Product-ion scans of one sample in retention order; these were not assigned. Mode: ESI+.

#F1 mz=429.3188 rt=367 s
  [429.3189]=100
  [419.2230]=5
  [413.2985]=5
  [412.3443]=6
  [382.2928]=5
  [378.6888]=5
  [369.2581]=5
  [350.2957]=5
  [336.2480]=5
  [309.2443]=5
  [280.2682]=5
  [277.2088]=7
  [265.0969]=6
  [245.1680]=5
  [243.1301]=5
  [231.2028]=4
  [211.1433]=5
  [182.1208]=4
  [173.1025]=6
  [171.1086]=6
  [163.1132]=5
  [157.1014]=5
  [127.1150]=5
  [125.0930]=7
  [109.1043]=6
  [108.0395]=4
  [107.0869]=6
  [83.0500]=5

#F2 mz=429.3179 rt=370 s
  [429.3192]=100
  [427.3124]=9
  [426.8121]=8
  [420.7550]=7
  [413.3068]=12
  [411.3473]=8
  [409.3055]=11
  [386.2079]=8
  [383.3773]=7
  [377.2869]=8
  [356.3496]=8
  [279.2450]=8
  [231.1484]=8
  [219.1465]=7
  [201.1684]=8
  [186.0996]=8
  [185.1273]=7
  [181.1321]=7
  [181.1027]=7
  [175.1302]=8
  [174.1189]=7
  [123.1176]=10
  [117.0886]=12
  [114.0866]=8
  [107.0910]=8
  [105.0674]=7
  [95.0890]=8
  [81.0690]=7

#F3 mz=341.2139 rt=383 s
  [341.2151]=100
  [333.1776]=12
  [323.2050]=17
  [321.2763]=14
  [311.6919]=22
  [299.1687]=12
  [298.2706]=18
  [280.1289]=11
  [231.0724]=18
  [229.1454]=14
  [227.1245]=12
  [222.0714]=14
  [203.1156]=13
  [187.0260]=12
  [185.0286]=37
  [171.0128]=18
  [161.1328]=12
  [159.0110]=15
  [143.1013]=12
  [141.1649]=14
  [109.1021]=12
  [105.0688]=11
  [103.0399]=12
  [97.0999]=12
  [91.0528]=28
  [89.0607]=12
  [85.1025]=12
  [83.0843]=13

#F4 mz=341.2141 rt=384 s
  [341.2128]=100
  [323.2176]=8
  [321.2818]=10
  [311.7079]=11
  [299.1625]=10
  [298.2716]=13
  [265.2554]=10
  [264.2416]=9
  [262.1625]=9
  [245.2301]=9
  [227.0688]=10
  [210.1182]=8
  [204.1769]=9
  [199.0759]=9
  [185.0268]=14
  [177.0230]=9
  [175.1434]=9
  [173.0972]=8
  [161.1301]=8
  [159.0114]=15
  [145.1014]=8
  [141.0021]=10
  [136.1113]=8
  [127.0768]=8
  [125.0078]=10
  [113.1299]=8
  [91.0523]=21
  [85.1049]=12

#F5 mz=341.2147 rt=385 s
  [341.2131]=100
  [326.2508]=10
  [322.2350]=10
  [321.2755]=10
  [321.2451]=17
  [317.1829]=10
  [311.6941]=11
  [303.1630]=15
  [286.2719]=10
  [285.2234]=11
  [279.2749]=12
  [263.2551]=10
  [261.2204]=10
  [227.0859]=10
  [200.0562]=10
  [185.0257]=16
  [183.1256]=13
  [171.0113]=21
  [169.1237]=11
  [163.0750]=24
  [159.0073]=11
  [145.1004]=10
  [125.0978]=11
  [121.1066]=12
  [105.0313]=14
  [95.0870]=10
  [91.0514]=24
  [85.1013]=21

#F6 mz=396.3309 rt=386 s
  [396.3275]=19
  [394.3141]=13
  [380.3131]=22
  [379.3076]=100
  [379.1803]=12
  [377.2773]=13
  [343.1770]=13
  [335.2845]=16
  [313.2086]=12
  [311.1818]=12
  [294.1289]=12
  [260.1804]=14
  [243.1426]=16
  [239.1455]=18
  [205.2010]=12
  [169.1056]=11
  [153.0996]=14
  [133.0857]=26
  [128.0379]=13
  [125.0568]=12
  [117.0893]=18
  [112.0772]=11
  [109.1001]=13
  [98.9900]=11
  [95.0870]=20
  [93.0720]=14
  [89.0601]=28
  [84.0878]=12

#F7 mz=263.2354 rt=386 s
  [263.2320]=100
  [258.1704]=18
  [247.1393]=20
  [245.2267]=31
  [224.9907]=18
  [219.2132]=17
  [193.1875]=17
  [191.1797]=19
  [187.1126]=17
  [179.1921]=17
  [166.0738]=15
  [161.0924]=15
  [155.1110]=15
  [151.1453]=18
  [151.0989]=23
  [150.1278]=18
  [149.1332]=21
  [147.1225]=15
  [136.1276]=17
  [135.1159]=17
  [133.0991]=24
  [127.0792]=23
  [113.1003]=15
  [112.1172]=17
  [105.0660]=15
  [95.0870]=34
  [89.0559]=16
  [83.0845]=16

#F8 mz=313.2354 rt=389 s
  [313.2344]=100
  [311.3538]=25
  [296.1920]=28
  [295.2254]=71
  [279.2351]=36
  [277.2128]=51
  [275.1605]=27
  [270.2262]=27
  [252.2031]=25
  [251.2352]=25
  [240.2220]=25
  [215.1409]=26
  [196.1333]=34
  [185.1355]=27
  [185.0246]=25
  [183.1364]=27
  [171.1672]=29
  [165.0940]=27
  [155.1050]=33
  [153.0923]=30
  [151.1140]=25
  [143.0992]=26
  [141.1289]=65
  [124.1204]=28
  [123.0793]=30
  [122.0647]=26
  [109.1043]=27
  [95.0851]=30

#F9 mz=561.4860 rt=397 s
  [561.4831]=100
  [559.3651]=20
  [559.3059]=16
  [543.3863]=23
  [543.3619]=20
  [541.3571]=33
  [421.3507]=22
  [402.2812]=17
  [387.2011]=15
  [371.2092]=22
  [369.3135]=18
  [345.1984]=16
  [308.7214]=15
  [301.1404]=26
  [289.1963]=17
  [283.2180]=17
  [283.1473]=18
  [277.2851]=20
  [244.2071]=16
  [243.1532]=19
  [237.2271]=15
  [233.1606]=26
  [171.1178]=17
  [165.0685]=15
  [151.1111]=19
  [150.1084]=17
  [133.0869]=29
  [109.0649]=15

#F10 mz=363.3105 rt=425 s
  [363.3073]=100
  [361.2829]=25
  [361.1732]=16
  [347.2574]=20
  [346.2701]=17
  [333.1708]=19
  [321.2467]=28
  [291.6858]=18
  [283.0918]=20
  [263.2524]=18
  [233.1566]=16
  [218.2076]=18
  [213.1624]=16
  [201.1176]=19
  [196.1277]=16
  [195.1244]=61
  [190.1707]=16
  [177.1129]=49
  [175.1145]=18
  [163.1303]=16
  [143.1086]=18
  [133.0865]=81
  [132.0826]=23
  [109.0980]=16
  [107.0843]=27
  [94.0777]=20
  [91.0575]=19
  [89.0609]=79

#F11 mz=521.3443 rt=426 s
  [521.3427]=100
  [519.3676]=6
  [519.3352]=4
  [518.3729]=5
  [518.3671]=10
  [505.3567]=4
  [483.7809]=4
  [461.2798]=4
  [443.3409]=4
  [430.2280]=5
  [421.2146]=8
  [411.2828]=4
  [383.3028]=4
  [379.2307]=4
  [350.1805]=4
  [312.2802]=4
  [262.1113]=4
  [229.1940]=4
  [225.1380]=4
  [224.1625]=4
  [192.0893]=4
  [174.0560]=4
  [172.0996]=4
  [171.0665]=4
  [158.0815]=4
  [153.0888]=5
  [139.1129]=6
  [115.0859]=4

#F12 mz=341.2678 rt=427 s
  [341.2643]=100
  [339.3149]=16
  [299.2817]=20
  [298.2729]=40
  [281.2536]=12
  [280.2653]=34
  [252.2726]=12
  [232.1167]=12
  [232.0501]=11
  [204.1799]=11
  [203.1877]=12
  [185.0299]=15
  [182.1450]=14
  [181.1616]=12
  [177.1621]=14
  [177.1171]=13
  [172.1394]=17
  [154.1189]=16
  [148.1346]=11
  [147.1204]=12
  [139.1152]=16
  [127.1554]=15
  [119.0827]=12
  [111.0821]=12
  [106.0833]=14
  [105.0701]=12
  [97.1025]=20
  [95.0851]=24

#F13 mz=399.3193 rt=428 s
  [397.3369]=50
  [397.2979]=69
  [383.3501]=42
  [381.3338]=64
  [380.3110]=48
  [290.2243]=33
  [250.2210]=33
  [235.2110]=38
  [203.1782]=35
  [199.0711]=62
  [197.0503]=35
  [195.1376]=72
  [191.1817]=100
  [189.1642]=37
  [187.1464]=54
  [185.1380]=54
  [165.1655]=33
  [163.1465]=37
  [149.1300]=46
  [136.1279]=37
  [135.1165]=72
  [133.1015]=36
  [125.0990]=39
  [109.0987]=43
  [107.0860]=56
  [99.0454]=33
  [95.0884]=60
  [84.0440]=33

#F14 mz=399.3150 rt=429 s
  [399.3102]=100
  [397.3899]=9
  [380.3135]=10
  [365.3251]=5
  [363.3256]=13
  [357.2695]=5
  [308.1590]=5
  [258.2182]=7
  [250.1644]=5
  [249.2502]=6
  [239.1384]=5
  [217.1897]=9
  [209.1440]=10
  [201.1578]=6
  [195.1376]=9
  [191.1799]=16
  [191.1453]=6
  [189.1592]=8
  [189.1218]=6
  [161.1290]=6
  [149.1292]=9
  [137.1315]=6
  [135.1121]=6
  [135.0811]=6
  [125.1321]=8
  [121.1003]=6
  [106.0853]=6
  [103.0763]=5

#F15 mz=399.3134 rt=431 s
  [399.3092]=100
  [397.2914]=10
  [382.3007]=9
  [380.3103]=6
  [379.2577]=7
  [365.3169]=7
  [355.2958]=6
  [351.3272]=7
  [339.2293]=8
  [330.2019]=7
  [257.2226]=9
  [244.2363]=7
  [233.2326]=9
  [226.2209]=7
  [221.1662]=8
  [195.1418]=7
  [191.1775]=10
  [181.1250]=6
  [170.0920]=7
  [163.1507]=8
  [161.0699]=7
  [149.0943]=7
  [139.0800]=7
  [133.0999]=6
  [121.0991]=12
  [119.0848]=7
  [109.1000]=6
  [95.0854]=6

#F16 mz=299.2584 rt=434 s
  [281.2474]=46
  [268.1355]=39
  [263.2391]=100
  [245.2267]=75
  [240.2374]=35
  [235.2444]=37
  [221.2207]=41
  [219.2171]=41
  [215.1235]=35
  [199.1671]=35
  [185.1030]=34
  [161.1685]=40
  [154.1617]=33
  [151.1429]=37
  [151.1160]=39
  [140.1089]=37
  [138.1065]=37
  [137.1316]=33
  [125.0991]=33
  [123.1136]=34
  [119.0805]=37
  [109.1016]=36
  [107.1014]=34
  [107.0849]=33
  [99.0454]=34
  [97.0689]=34
  [93.0682]=37
  [83.0850]=35

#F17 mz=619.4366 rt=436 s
  [619.4394]=100
  [617.7234]=5
  [617.4413]=6
  [617.3914]=14
  [616.4509]=4
  [600.6682]=5
  [445.2723]=6
  [443.3488]=5
  [427.3174]=6
  [425.3322]=6
  [413.4304]=4
  [406.3064]=5
  [397.2963]=4
  [346.2254]=5
  [336.2115]=4
  [312.1680]=4
  [301.2167]=8
  [233.1709]=5
  [198.1290]=6
  [197.1452]=4
  [185.1332]=7
  [179.1043]=4
  [177.1240]=7
  [175.1271]=7
  [170.1023]=4
  [136.0835]=4
  [121.0629]=4
  [93.0711]=5

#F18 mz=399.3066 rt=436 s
  [399.3049]=100
  [397.3315]=15
  [397.2801]=9
  [397.0823]=5
  [381.3110]=6
  [379.3390]=6
  [375.2610]=5
  [347.1697]=5
  [339.1304]=6
  [335.2134]=5
  [304.2384]=7
  [299.1673]=6
  [288.1755]=5
  [285.2569]=7
  [285.2334]=5
  [281.2218]=5
  [280.1526]=6
  [245.2271]=6
  [199.0713]=5
  [179.1449]=5
  [163.1405]=5
  [155.1085]=7
  [133.0968]=6
  [125.0012]=8
  [109.0979]=5
  [107.0869]=5
  [97.1041]=6
  [81.0690]=6

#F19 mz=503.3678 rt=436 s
  [501.3848]=44
  [501.3436]=57
  [485.3722]=23
  [485.3427]=18
  [483.3430]=19
  [443.3295]=30
  [425.3247]=20
  [397.3557]=18
  [291.2176]=18
  [262.1852]=19
  [235.1097]=17
  [233.1736]=17
  [204.1561]=30
  [191.1096]=17
  [187.1099]=17
  [177.0826]=19
  [175.1340]=50
  [170.1231]=19
  [166.1303]=59
  [155.1064]=17
  [152.0608]=17
  [145.1212]=39
  [137.1060]=31
  [133.1059]=19
  [118.0957]=19
  [117.0912]=41
  [108.0852]=100
  [99.0815]=31

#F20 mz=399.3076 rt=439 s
  [399.3050]=100
  [397.3618]=13
  [397.3111]=14
  [383.3216]=8
  [382.3420]=9
  [380.3130]=11
  [356.2213]=9
  [333.3198]=8
  [316.7583]=12
  [279.2118]=8
  [241.2121]=9
  [233.0627]=8
  [208.2108]=9
  [189.1250]=10
  [183.1310]=10
  [177.1224]=15
  [173.1287]=12
  [161.1318]=8
  [160.0975]=12
  [147.0791]=9
  [136.0836]=10
  [129.0703]=8
  [123.1234]=10
  [123.0793]=9
  [121.0782]=9
  [109.0981]=9
  [97.0689]=8
  [95.0871]=8

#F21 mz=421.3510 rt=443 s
  [421.3467]=100
  [408.4011]=43
  [403.3091]=56
  [329.2273]=49
  [305.1338]=45
  [297.2810]=58
  [280.1793]=49
  [267.2149]=42
  [261.1915]=42
  [255.2361]=83
  [240.1880]=58
  [240.1480]=41
  [239.1545]=92
  [237.1933]=44
  [234.1474]=43
  [221.1396]=44
  [218.1960]=42
  [216.0663]=50
  [207.1765]=78
  [189.1250]=61
  [169.1107]=47
  [159.1230]=47
  [151.0989]=42
  [135.1182]=49
  [133.0869]=64
  [131.0838]=43
  [109.0648]=44
  [89.0592]=49

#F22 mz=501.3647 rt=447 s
  [501.3629]=100
  [499.3674]=37
  [485.3308]=15
  [482.3961]=12
  [411.3332]=13
  [345.7383]=14
  [340.2083]=13
  [330.7338]=14
  [330.2531]=15
  [326.3112]=15
  [297.2472]=14
  [277.1531]=13
  [267.1211]=19
  [261.1823]=14
  [225.1120]=14
  [218.1478]=14
  [191.1951]=13
  [187.0803]=14
  [181.0824]=30
  [177.1108]=23
  [164.1097]=14
  [161.1308]=12
  [161.1031]=15
  [157.0945]=15
  [142.0881]=12
  [137.0573]=19
  [121.0675]=13
  [109.1045]=13

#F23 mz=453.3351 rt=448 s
  [453.3292]=66
  [451.3062]=19
  [438.3439]=12
  [437.3390]=37
  [436.3607]=13
  [435.3390]=12
  [395.3394]=17
  [353.2489]=11
  [340.2700]=15
  [325.2901]=100
  [269.2244]=14
  [255.2070]=15
  [246.2309]=16
  [245.2273]=44
  [233.1510]=20
  [215.1846]=16
  [205.1575]=19
  [199.0844]=14
  [193.1543]=11
  [181.1270]=12
  [181.0919]=11
  [155.1134]=10
  [149.1348]=20
  [135.1343]=13
  [133.1000]=11
  [109.1033]=16
  [95.0845]=27
  [81.0672]=11

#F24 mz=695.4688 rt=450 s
  [693.9500]=21
  [693.4575]=46
  [693.3995]=30
  [692.4407]=18
  [692.3768]=58
  [691.3705]=18
  [679.4844]=30
  [678.4546]=35
  [677.4654]=38
  [675.4554]=26
  [659.4576]=22
  [523.3602]=19
  [508.3699]=28
  [507.3685]=65
  [415.2345]=50
  [397.2195]=26
  [261.2169]=19
  [251.2377]=19
  [245.2258]=18
  [245.1384]=33
  [243.2137]=20
  [228.1339]=21
  [227.1269]=100
  [215.1248]=18
  [189.1137]=23
  [175.1284]=18
  [171.1006]=21
  [111.1194]=26

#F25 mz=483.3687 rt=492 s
  [483.3660]=100
  [481.3540]=17
  [481.2628]=16
  [464.3978]=13
  [445.3612]=11
  [445.3102]=13
  [391.3314]=12
  [329.1887]=11
  [322.7448]=12
  [278.2493]=11
  [227.1316]=9
  [225.0027]=9
  [221.1485]=12
  [211.1298]=12
  [197.1313]=9
  [189.1131]=12
  [171.1012]=13
  [165.0966]=9
  [157.1555]=9
  [157.0782]=9
  [151.0756]=10
  [137.1309]=12
  [133.0849]=9
  [125.0963]=25
  [106.8854]=10
  [97.1011]=10
  [95.0817]=9
  [94.0681]=12

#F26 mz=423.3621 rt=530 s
  [423.3577]=100
  [421.3662]=40
  [421.2281]=59
  [403.3530]=34
  [395.2347]=29
  [339.2773]=55
  [328.2697]=48
  [327.2668]=91
  [288.2500]=36
  [257.1908]=52
  [243.2295]=30
  [217.1977]=46
  [217.1726]=33
  [205.1934]=71
  [193.1551]=33
  [190.1298]=35
  [189.1672]=30
  [187.1502]=32
  [175.1463]=36
  [173.1262]=49
  [161.1357]=41
  [151.1131]=52
  [137.1316]=37
  [133.0986]=64
  [121.1052]=64
  [112.0815]=30
  [109.1113]=33
  [97.1081]=32

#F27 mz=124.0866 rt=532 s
  [124.0869]=100
  [93.0605]=4

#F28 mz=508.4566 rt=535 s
  [508.4532]=24
  [506.3914]=7
  [504.3227]=4
  [493.4422]=7
  [492.5431]=4
  [492.4336]=25
  [491.4321]=100
  [447.4139]=5
  [336.2694]=4
  [298.2901]=4
  [297.3183]=5
  [297.2808]=9
  [279.1914]=5
  [273.2277]=4
  [253.2945]=6
  [239.1490]=17
  [177.1104]=12
  [175.1397]=4
  [169.1984]=4
  [134.0870]=7
  [133.0856]=32
  [113.1277]=6
  [111.1203]=4
  [99.1165]=4
  [97.0961]=6
  [95.0830]=4
  [91.0764]=4
  [89.0590]=8

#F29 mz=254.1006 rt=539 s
  [254.1027]=100
  [241.8613]=9
  [239.1520]=7
  [194.0755]=29
  [191.0660]=5
  [188.1096]=5
  [186.1082]=8
  [174.0983]=8
  [173.0985]=28
  [172.9015]=3
  [172.1286]=8
  [172.0967]=87
  [167.1391]=7
  [164.1047]=10
  [152.1052]=5
  [143.1042]=7
  [95.0814]=9
  [87.0446]=23

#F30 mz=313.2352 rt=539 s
  [313.2350]=100
  [311.2701]=6
  [299.0641]=5
  [297.1376]=3
  [295.2592]=4
  [295.1934]=6
  [294.2197]=6
  [293.1994]=6
  [289.1793]=6
  [278.2265]=4
  [273.1476]=6
  [271.1655]=3
  [270.1581]=5
  [266.1732]=2
  [236.1906]=5
  [233.1299]=4
  [229.1071]=5
  [228.1842]=3
  [202.1230]=5
  [172.1234]=4
  [167.1442]=5
  [158.0868]=4
  [155.1113]=4
  [140.1068]=4
  [130.1275]=8
  [125.9122]=5
  [114.0922]=6
  [81.0710]=7

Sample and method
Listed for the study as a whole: Homo sapiens, environmental samples
MS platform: maXis
Study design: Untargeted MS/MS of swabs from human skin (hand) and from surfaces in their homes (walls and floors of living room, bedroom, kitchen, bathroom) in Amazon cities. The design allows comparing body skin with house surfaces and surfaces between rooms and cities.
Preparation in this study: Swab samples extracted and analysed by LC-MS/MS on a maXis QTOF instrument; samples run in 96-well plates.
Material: house wall surface
Data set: Amazon skin and environmental samples
